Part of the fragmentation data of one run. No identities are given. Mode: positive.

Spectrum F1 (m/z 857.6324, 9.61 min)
857.6325[100] / 855.6007[8] / 855.3633[7] / 854.6361[10] / 853.6244[7] / 853.5649[5] / 599.4052[5] / 313.1372[7] / 277.2054[5] / 257.2388[6]

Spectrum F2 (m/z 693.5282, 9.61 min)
693.5270[100] / 691.5523[11] / 691.4679[6] / 690.9930[10] / 447.3195[5] / 403.2546[6] / 393.2556[6] / 343.2408[6] / 254.2367[6] / 193.0750[6]

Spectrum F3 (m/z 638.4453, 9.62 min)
638.4532[100] / 636.5810[13] / 636.4833[11] / 635.9764[11] / 635.5354[13] / 635.4234[15] / 391.2980[10] / 382.2820[10] / 270.8742[11] / 205.0797[10]

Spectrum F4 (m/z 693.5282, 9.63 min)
693.5296[100] / 691.7954[8] / 689.4944[5] / 604.3320[5] / 411.2517[8] / 305.8730[5] / 248.1689[5] / 237.1480[5] / 224.1419[6] / 79.0530[6]

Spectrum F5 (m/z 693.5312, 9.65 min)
693.5245[100] / 691.4301[8] / 690.9912[13] / 690.5270[14] / 690.4816[21] / 475.9722[8] / 227.8088[7] / 166.1163[9] / 133.0875[9] / 108.0894[9]

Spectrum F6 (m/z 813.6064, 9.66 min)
813.6043[100] / 810.6548[4] / 809.8441[5] / 809.6144[4] / 757.2348[2] / 644.0264[3] / 441.3182[4] / 333.2125[3] / 223.0909[2] / 98.0668[3]

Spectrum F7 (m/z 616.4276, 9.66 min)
616.4359[93] / 558.0119[45] / 540.0040[100] / 477.9809[52] / 475.9913[60] / 393.9789[45] / 351.9561[40] / 331.9519[68] / 274.9285[55] / 212.9176[53]

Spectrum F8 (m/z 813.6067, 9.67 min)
813.6046[100] / 811.6324[4] / 811.5671[6] / 810.6563[4] / 809.5327[3] / 561.4128[3] / 273.1166[3] / 188.1298[3] / 175.1278[3] / 144.0757[3]

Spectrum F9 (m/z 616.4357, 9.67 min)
616.4301[75] / 558.0151[89] / 540.0011[100] / 477.9942[56] / 475.9919[83] / 393.9709[68] / 331.9503[45] / 289.9443[43] / 246.9187[44] / 227.9240[66]

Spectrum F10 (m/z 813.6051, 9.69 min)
813.6052[100] / 812.0731[8] / 811.5327[8] / 810.5983[7] / 730.0670[8] / 614.5148[6] / 505.3389[6] / 449.3042[10] / 253.8457[6] / 175.0983[6]

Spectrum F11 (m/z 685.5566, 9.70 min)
685.5599[100] / 683.5453[23] / 683.2919[5] / 682.9893[10] / 682.4775[8] / 403.2497[10] / 365.1986[5] / 341.1664[5] / 233.1804[6] / 109.1235[4]

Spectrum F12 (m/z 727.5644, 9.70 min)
727.5696[100] / 725.5536[19] / 725.5197[11] / 725.4735[11] / 685.4301[8] / 562.4723[7] / 561.4360[10] / 347.1478[8] / 232.1301[7] / 209.0805[8]
